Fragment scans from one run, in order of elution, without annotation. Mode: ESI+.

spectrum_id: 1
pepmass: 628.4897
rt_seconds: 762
peakList:
  - [90.9774, 30]
  - [158.9610, 10]
  - [162.9902, 12]
  - [253.1413, 13]
  - [296.8981, 11]
  - [302.8671, 12]
  - [322.9747, 12]
  - [560.4996, 100]
  - [561.4981, 30]
  - [561.8137, 10]

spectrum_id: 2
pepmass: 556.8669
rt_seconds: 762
peakList:
  - [87.0507, 31]
  - [90.9759, 31]
  - [158.9654, 36]
  - [205.1094, 33]
  - [216.9204, 49]
  - [218.9181, 49]
  - [226.9538, 100]
  - [313.1738, 43]
  - [340.9847, 37]
  - [553.3367, 33]

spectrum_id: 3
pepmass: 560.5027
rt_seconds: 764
peakList:
  - [120.9850, 7]
  - [133.9842, 7]
  - [139.9182, 7]
  - [149.9924, 7]
  - [173.0823, 7]
  - [239.0998, 7]
  - [515.3199, 15]
  - [525.8367, 8]
  - [546.9257, 6]
  - [560.5063, 100]

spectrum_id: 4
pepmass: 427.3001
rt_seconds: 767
peakList:
  - [90.9741, 11]
  - [158.9627, 25]
  - [178.0909, 12]
  - [183.1803, 23]
  - [184.8926, 21]
  - [226.9487, 14]
  - [229.0804, 11]
  - [354.3357, 12]
  - [425.3558, 14]
  - [427.2993, 100]

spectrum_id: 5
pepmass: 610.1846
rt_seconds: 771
peakList:
  - [221.0856, 22]
  - [222.0856, 22]
  - [239.0966, 68]
  - [281.0522, 21]
  - [285.0098, 50]
  - [299.0608, 24]
  - [355.0692, 100]
  - [356.0696, 34]
  - [357.0703, 30]
  - [415.0349, 24]

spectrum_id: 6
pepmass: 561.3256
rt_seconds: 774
peakList:
  - [103.0420, 22]
  - [197.0811, 29]
  - [232.9519, 25]
  - [264.2710, 62]
  - [310.3112, 34]
  - [515.3103, 36]
  - [516.3191, 27]
  - [559.3799, 95]
  - [559.5104, 100]
  - [561.3222, 97]

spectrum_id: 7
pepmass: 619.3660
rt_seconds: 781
peakList:
  - [218.9928, 19]
  - [222.9940, 13]
  - [231.0022, 16]
  - [247.0252, 13]
  - [275.0809, 14]
  - [281.9145, 13]
  - [286.7243, 13]
  - [573.3581, 15]
  - [574.3683, 13]
  - [619.3624, 100]

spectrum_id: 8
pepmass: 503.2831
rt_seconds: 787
peakList:
  - [90.9776, 16]
  - [162.0497, 14]
  - [163.0026, 13]
  - [176.0578, 13]
  - [184.8901, 22]
  - [416.9516, 14]
  - [437.2526, 15]
  - [457.2834, 20]
  - [461.2879, 16]
  - [503.2828, 100]

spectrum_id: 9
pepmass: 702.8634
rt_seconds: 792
peakList:
  - [158.9651, 21]
  - [216.9222, 6]
  - [226.9516, 100]
  - [294.9407, 12]
  - [295.2628, 7]
  - [320.8701, 6]
  - [336.9381, 6]
  - [362.9252, 13]
  - [430.9102, 7]
  - [452.7551, 6]

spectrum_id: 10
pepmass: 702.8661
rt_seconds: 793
peakList:
  - [90.9759, 4]
  - [158.9631, 15]
  - [184.0746, 7]
  - [226.9527, 100]
  - [256.9607, 5]
  - [294.9404, 10]
  - [362.9279, 18]
  - [430.9134, 12]
  - [431.9159, 5]
  - [498.9109, 5]

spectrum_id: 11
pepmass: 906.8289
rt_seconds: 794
peakList:
  - [158.9658, 37]
  - [226.9520, 54]
  - [294.9411, 28]
  - [337.2731, 23]
  - [362.9294, 100]
  - [430.9179, 66]
  - [432.8402, 18]
  - [498.9027, 21]
  - [566.8932, 22]
  - [634.8788, 21]

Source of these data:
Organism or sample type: Mus musculus
Instrument: maXis
Extract: ethanol-water (9:1)
Genotype: specific pathogen free
Sex: female
Health: healthy
Method: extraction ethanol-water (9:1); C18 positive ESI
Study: 3D Germ Free and Specific Pathogen Free Mice
